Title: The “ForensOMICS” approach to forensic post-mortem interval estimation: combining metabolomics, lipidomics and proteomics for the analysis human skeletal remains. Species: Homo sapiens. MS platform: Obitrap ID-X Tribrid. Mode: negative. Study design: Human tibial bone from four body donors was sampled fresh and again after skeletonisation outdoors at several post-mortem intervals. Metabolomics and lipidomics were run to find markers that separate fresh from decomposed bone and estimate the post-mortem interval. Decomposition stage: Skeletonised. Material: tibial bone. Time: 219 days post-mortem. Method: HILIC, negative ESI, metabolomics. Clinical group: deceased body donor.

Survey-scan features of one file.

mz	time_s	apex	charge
536.197	532	3.8e4	-
723.532	532	3.8e4	-
1084.709	532	3.5e4	-
798.663	532	7.3e4	1
869.778	532	3.4e4	-
769.446	532	2.8e4	-
825.622	533	5.1e4	1
656.581	534	1.1e5	1
646.552	534	6.8e4	1
845.671	534	2.8e4	-
1088.732	534	7.1e4	1
991.709	534	5.0e4	-
980.676	534	2.9e4	-
650.570	535	8.5e4	1
641.545	535	6.0e4	1
763.456	535	6.0e4	-
640.542	535	5.4e4	-
842.688	536	1.5e5	1
739.622	536	1.5e5	1
785.627	536	1.1e5	1
990.706	536	8.0e4	-
752.409	536	4.6e4	-
423.419	536	4.4e4	-
855.617	536	4.1e4	-
833.563	536	4.0e4	-
832.449	536	3.4e4	-
731.574	536	2.9e4	-
840.470	536	6.6e4	-
652.583	536	4.2e4	-
765.454	536	4.0e4	1
475.450	536	3.5e4	-
910.678	536	3.5e4	1
668.581	537	5.6e4	1
767.580	537	4.9e4	-
676.562	537	8.5e4	1
644.537	537	6.3e4	-
715.582	537	4.7e4	1
797.645	537	4.4e4	1
658.552	537	4.0e4	-
881.626	537	2.8e4	1
614.526	538	1.3e5	1
695.596	538	1.0e5	1
654.565	538	9.9e4	1
847.643	538	8.1e4	1
687.431	538	3.4e4	-
993.645	539	1.5e5	1
1069.725	539	7.2e4	1
666.561	539	5.9e4	1
915.629	539	4.3e4	-
1055.617	539	3.9e4	1
987.629	539	3.8e4	1
983.616	539	3.1e4	1
863.768	539	3.0e4	1
798.509	539	2.9e4	-
855.559	539	2.7e4	-
602.526	539	1.5e5	1
1061.633	539	7.2e4	1
653.546	539	7.2e4	-
761.570	539	6.5e4	-
676.586	539	5.1e4	1
629.545	539	4.6e4	-
1129.621	539	4.2e4	-
844.629	539	3.9e4	1
843.617	539	3.8e4	-
860.635	540	6.8e4	1
938.648	540	4.6e4	-
1033.729	540	1.0e5	1
721.575	540	7.4e4	-
771.612	540	4.2e4	1
1139.745	540	3.9e4	1
916.632	540	3.0e4	-
765.622	541	7.2e4	1
645.540	541	5.0e4	-
743.580	542	7.8e4	1
821.628	542	5.6e4	-
1035.618	542	3.4e4	-
967.630	542	8.1e4	1
888.674	543	5.1e4	-
858.573	543	3.9e4	-
945.644	543	3.1e4	1
499.413	543	2.9e4	-
844.646	543	1.4e5	1
775.485	543	6.5e4	-
619.526	543	5.8e4	1
1165.760	543	5.1e4	1
628.544	543	3.1e4	-
681.582	543	3.1e4	-
834.617	543	2.9e4	-
749.584	544	5.7e4	-
680.581	544	4.1e4	-
746.519	545	9.8e4	1
626.570	545	5.4e4	-
759.610	545	2.9e4	-
742.617	545	1.3e5	1
747.606	545	6.7e4	1
732.588	546	6.6e4	-
769.627	546	3.0e4	-
734.586	546	5.3e4	1
604.573	547	5.1e4	-
951.745	547	3.0e4	1
523.507	547	8.2e4	1
529.459	547	4.7e4	1
897.740	547	4.3e4	1
671.545	548	1.1e5	1
1032.743	548	5.4e4	-
661.516	548	3.4e4	-
728.626	548	3.2e4	-
722.628	549	5.4e4	1
726.635	549	3.7e4	-
786.840	549	2.9e4	-
603.570	550	1.2e5	-
810.716	550	3.8e4	-
887.461	550	3.1e4	-
726.474	550	3.0e4	-
922.656	550	1.2e5	1
668.581	550	5.4e4	1
991.639	550	3.8e4	-
990.643	550	3.3e4	-
1102.746	551	3.7e4	1
923.754	551	4.3e4	1
658.554	551	3.9e4	1
616.541	551	2.9e4	-
438.872	551	2.8e4	-
709.536	551	2.7e4	-
686.583	552	1.1e5	1
629.585	553	4.8e4	-
682.596	553	4.2e4	-
927.673	553	3.0e4	-
859.686	553	1.5e5	1
762.454	553	1.0e5	-
818.625	553	8.7e4	1
640.622	553	4.4e4	1
902.574	553	2.7e4	-
896.641	554	6.6e4	1
841.471	554	4.1e4	-
838.614	554	3.7e4	-
672.566	554	3.4e4	1
670.596	554	3.4e4	1
999.681	554	3.3e4	-
684.506	554	2.9e4	-
1004.720	554	2.9e4	1
785.626	554	4.1e4	-
1011.685	554	3.1e4	-
706.595	554	3.0e4	-
730.326	555	4.4e4	1
652.586	555	3.9e4	1
646.553	555	3.8e4	-
683.600	555	2.7e4	-
997.672	555	1.0e5	1
833.670	555	8.7e4	1
732.574	555	6.1e4	-
902.704	555	4.0e4	-
901.701	555	3.3e4	-
778.564	556	6.6e4	-
861.579	557	4.9e4	-
498.914	557	4.2e4	-
706.557	557	1.1e5	1
793.594	557	1.0e5	1
565.554	557	6.0e4	1
758.564	557	5.6e4	-
734.527	557	4.3e4	1
677.581	557	4.1e4	-
946.648	557	4.0e4	-
977.758	557	3.9e4	-
879.552	557	3.2e4	-
777.567	557	3.0e4	-
974.663	557	2.7e4	-
752.547	558	1.1e5	-
871.686	558	8.4e4	1
904.568	558	3.5e4	1
1047.745	558	3.4e4	-
707.592	558	1.4e5	1
836.579	558	8.9e4	1
884.680	558	6.0e4	1
1180.788	558	4.9e4	-
939.626	558	3.7e4	-
682.573	559	1.6e5	1
759.595	559	3.1e4	-
670.552	560	5.2e4	1
566.488	560	2.9e4	-
539.469	561	4.4e4	1
716.594	561	1.1e5	-
758.589	561	5.7e4	-
656.558	562	1.5e5	1
913.659	562	1.1e5	1
926.651	562	7.9e4	1
760.618	562	7.2e4	-
848.634	562	5.0e4	1
981.647	562	3.7e4	-
385.936	562	2.9e4	-
592.573	562	3.2e4	-
678.970	563	3.4e4	-
778.556	564	8.8e4	1
890.690	564	6.9e4	1
770.648	564	5.6e4	-
1047.745	564	4.3e4	-
1045.700	564	3.1e4	-
924.758	564	2.7e4	-
948.593	564	1.1e5	1
591.570	564	7.8e4	-
